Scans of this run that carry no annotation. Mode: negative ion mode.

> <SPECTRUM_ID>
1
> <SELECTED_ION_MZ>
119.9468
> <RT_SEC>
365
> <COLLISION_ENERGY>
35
109.9175: 8;
72.9665: 7;
67.0055: 6;
61.9881: 100

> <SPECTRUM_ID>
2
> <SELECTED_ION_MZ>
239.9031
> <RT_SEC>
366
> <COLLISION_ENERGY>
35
201.6716: 63;
188.8795: 57;
185.3968: 55;
179.0420: 62;
175.3820: 73;
173.5540: 100;
149.6537: 64;
137.4058: 60;
133.1989: 58;
132.6586: 68;
100.5027: 56;
95.4805: 71;
66.2766: 59;
65.4343: 63;
57.4697: 53;
55.2609: 51;
53.6655: 63

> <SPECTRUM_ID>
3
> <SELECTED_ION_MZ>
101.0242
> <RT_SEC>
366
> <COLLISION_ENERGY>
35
94.9788: 94;
85.6109: 87;
68.4292: 100;
63.9313: 95;
51.5347: 99

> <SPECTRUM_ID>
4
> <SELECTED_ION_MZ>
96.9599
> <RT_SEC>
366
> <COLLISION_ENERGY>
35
96.9598: 100;
79.9571: 45;
78.9588: 82;
61.9525: 9

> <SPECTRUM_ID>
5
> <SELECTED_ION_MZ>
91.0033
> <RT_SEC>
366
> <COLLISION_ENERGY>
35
64.6609: 94;
63.3639: 100;
59.0829: 92

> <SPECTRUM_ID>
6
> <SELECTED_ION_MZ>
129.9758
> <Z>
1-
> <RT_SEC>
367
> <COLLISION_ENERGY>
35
125.9909: 1;
108.1853: 1;
74.6333: 1;
66.8824: 1;
61.9881: 100;
61.6768: 1;
60.6551: 1;
60.1312: 1

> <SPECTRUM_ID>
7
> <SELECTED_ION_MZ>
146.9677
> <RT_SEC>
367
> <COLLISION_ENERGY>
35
61.9881: 100

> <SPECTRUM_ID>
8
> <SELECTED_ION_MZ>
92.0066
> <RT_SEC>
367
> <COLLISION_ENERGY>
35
86.6967: 100;
65.1318: 75

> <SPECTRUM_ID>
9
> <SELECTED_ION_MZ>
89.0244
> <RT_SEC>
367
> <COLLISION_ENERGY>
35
89.0242: 100;
75.7096: 17;
75.6160: 16;
59.8061: 18;
59.1217: 16;
51.5616: 18;
51.4811: 17

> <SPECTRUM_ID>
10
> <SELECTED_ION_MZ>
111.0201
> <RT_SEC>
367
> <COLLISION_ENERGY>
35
80.8105: 86;
66.5005: 100;
51.1744: 87

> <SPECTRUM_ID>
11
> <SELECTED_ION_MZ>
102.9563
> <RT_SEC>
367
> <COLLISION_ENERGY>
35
58.7344: 100

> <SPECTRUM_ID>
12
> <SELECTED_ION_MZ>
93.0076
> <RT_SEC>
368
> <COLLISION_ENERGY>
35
78.9805: 83;
54.0537: 100

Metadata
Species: Vibrio cholerae
Mass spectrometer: Thermo Fusion Orbitrap
Study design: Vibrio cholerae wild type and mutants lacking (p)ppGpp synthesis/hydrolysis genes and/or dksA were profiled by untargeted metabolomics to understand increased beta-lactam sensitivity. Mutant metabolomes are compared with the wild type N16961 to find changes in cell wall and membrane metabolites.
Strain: N16961 background
Material: bacterial cells
Method: rp neg
This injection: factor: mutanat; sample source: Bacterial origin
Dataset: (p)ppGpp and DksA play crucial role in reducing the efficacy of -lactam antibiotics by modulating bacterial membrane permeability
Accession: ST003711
